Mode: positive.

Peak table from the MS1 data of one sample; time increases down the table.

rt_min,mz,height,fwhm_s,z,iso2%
14.93,454.429,1.9e1,4,-,-
14.93,540.553,1.8e1,5,-,-
14.93,595.585,1.5e1,4,-,-
14.93,149.022,1.3e1,4,-,-
14.93,659.625,1.2e1,8,-,-
14.93,113.963,1.1e1,4,-,-
14.93,186.979,5.1e1,14,-,-
14.93,715.181,1.4e1,4,-,-
14.93,137.967,1.3e1,5,-,-
14.93,642.598,9.2e0,4,-,-
14.94,520.486,2.9e1,9,-,-
14.94,518.476,2.1e1,6,-,-
14.94,559.503,1.2e1,5,-,-
14.94,823.539,1.0e1,4,-,-
14.94,483.462,1.0e1,3,-,-
14.94,631.597,1.0e1,6,-,-
14.94,494.796,1.0e1,4,-,-
14.95,284.912,4.5e1,9,-,-
14.95,582.595,3.0e1,10,-,-
14.95,604.581,3.0e1,4,-,-
14.95,590.561,2.2e1,3,-,-
14.95,611.623,1.6e1,4,-,-
14.95,642.480,1.5e1,2,-,-
14.95,547.503,1.3e1,10,-,-
14.95,246.883,1.2e1,5,-,-
14.95,271.090,1.0e1,4,-,-
14.95,483.266,9.1e0,5,-,-
14.96,581.578,2.0e1,7,-,-
14.96,544.481,1.5e1,5,-,-
14.96,102.124,1.0e1,5,-,-
14.96,102.505,1.0e1,5,-,-
14.96,497.487,9.1e0,4,-,-
14.97,538.529,3.2e1,5,-,-
14.97,676.675,1.9e1,8,-,-
14.97,480.437,1.4e1,5,-,-
14.97,558.488,1.2e1,4,-,-
14.97,103.956,1.0e1,5,-,-
14.98,552.538,2.7e1,7,-,-
14.98,560.517,2.5e1,12,-,-
14.98,662.653,2.0e1,5,-,-
